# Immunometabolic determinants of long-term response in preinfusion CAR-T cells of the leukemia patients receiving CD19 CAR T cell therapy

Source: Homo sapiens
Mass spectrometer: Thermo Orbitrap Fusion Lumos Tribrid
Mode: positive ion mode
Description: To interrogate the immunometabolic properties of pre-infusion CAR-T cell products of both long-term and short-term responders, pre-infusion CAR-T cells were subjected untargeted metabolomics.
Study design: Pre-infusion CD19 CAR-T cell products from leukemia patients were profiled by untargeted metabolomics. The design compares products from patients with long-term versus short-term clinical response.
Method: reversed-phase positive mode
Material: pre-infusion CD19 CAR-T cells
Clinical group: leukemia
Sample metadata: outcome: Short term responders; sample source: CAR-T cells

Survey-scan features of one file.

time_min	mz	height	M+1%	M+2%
2.08	292.0053	2.1e5	-	-
2.08	235.0154	2.1e5	-	-
2.08	213.0798	2.0e5	-	-
2.08	309.9919	1.8e5	-	-
2.08	164.9481	1.8e5	-	-
2.08	259.0343	1.7e5	-	-
2.08	437.0280	1.7e5	-	-
2.08	230.0673	1.7e5	-	-
2.08	142.0214	1.5e5	-	-
2.08	223.9917	1.4e5	-	-
2.09	197.0595	1.2e6	-	-
2.09	417.0696	5.9e5	17	-
2.09	140.0088	2.6e5	-	-
2.09	269.9779	2.6e5	-	-
2.09	431.0583	2.4e5	-	-
2.09	133.0433	2.2e5	-	-
2.09	178.2867	1.6e5	-	-
2.09	114.0265	1.5e5	-	-
2.09	150.0479	1.5e5	-	-
2.10	113.0345	9.6e5	-	-
2.10	179.1432	2.0e5	-	-
2.11	159.0764	3.3e5	-	-
2.11	199.1078	2.1e5	-	-
2.11	355.0441	2.1e5	-	-
2.11	129.0182	1.6e5	-	-
2.12	224.0683	3.7e5	-	-
2.12	210.0608	2.2e5	-	-
2.13	126.0549	1.0e6	-	-
2.13	187.1078	5.5e5	-	-
2.13	108.0444	3.5e5	-	-
2.13	160.1161	2.7e5	-	-
2.13	215.0162	2.6e5	-	-
2.13	138.0660	2.1e5	-	-
2.13	302.0588	1.4e5	-	-
2.14	129.1022	7.2e5	-	-
2.14	125.0709	7.1e5	-	-
2.15	114.0661	1.7e5	-	-
2.17	127.0390	1.2e6	-	-
2.17	519.1387	1.0e6	-	-
2.17	446.1206	9.5e5	-	-
2.17	115.0865	8.9e5	-	-
2.17	125.0961	5.1e5	-	-
2.17	521.1370	3.7e5	-	-
2.17	207.0316	3.0e5	-	-
2.17	211.1328	2.2e5	-	-
2.17	104.0706	1.9e5	-	-
2.17	277.1798	1.8e5	-	-
2.17	154.0863	1.7e5	-	-
2.17	463.1474	1.6e5	-	-
2.17	131.0702	1.6e5	-	-
2.17	388.1282	1.5e5	-	-
2.17	376.0783	1.4e5	-	-
2.20	116.9661	4.2e5	-	-
2.21	130.0498	1.2e6	-	-
2.21	122.0601	2.8e5	-	-
2.21	163.0502	2.1e5	-	-
2.21	200.1727	2.0e5	-	-
2.21	147.0552	1.9e5	-	-
2.22	127.1117	4.3e5	-	-
2.22	113.0960	4.2e5	-	-
2.23	109.1011	7.0e5	14	-
2.23	141.0546	3.4e5	-	-
2.23	156.0655	3.3e5	-	-
2.24	123.1168	5.0e5	-	-
2.24	163.9402	3.5e5	-	-
2.24	178.2851	3.4e5	-	-
2.24	186.9564	2.0e5	-	-
2.25	113.1072	1.1e6	-	-
2.25	135.9453	5.5e5	-	-
2.25	145.1336	4.3e5	-	-
2.26	177.9561	2.3e5	-	-
2.26	184.9694	1.8e5	-	-
2.26	355.0497	1.6e5	-	-
2.26	140.0817	1.4e5	-	-
2.27	202.0623	1.5e5	-	-
2.31	127.0390	1.1e6	-	-
2.31	125.0597	5.1e5	-	-
2.31	123.1168	5.0e5	-	-
2.31	174.0761	2.4e5	-	-
2.31	371.0657	2.0e5	-	-
2.31	131.0523	3.8e5	-	-
2.32	201.0871	2.5e5	-	-
2.34	178.2839	3.3e5	-	-
2.34	176.9805	1.4e5	-	-
2.35	226.0426	3.9e5	-	-
2.36	113.1072	9.0e5	-	-
2.36	228.0219	2.3e5	-	-
2.36	360.0283	1.9e5	-	-
2.37	123.1168	5.2e5	-	-
2.37	131.0523	4.0e5	-	-
2.37	610.1838	1.9e5	59	-
2.37	107.9504	1.6e5	-	-
2.38	115.0865	8.2e5	-	-
2.38	129.1022	6.5e5	-	-
2.38	115.0501	5.5e5	-	-
2.38	135.0804	3.8e5	-	-
2.38	137.0709	3.7e5	-	-
2.38	124.0586	2.4e5	-	-
2.39	113.1072	1.0e6	-	-
2.39	138.0661	2.4e5	-	-
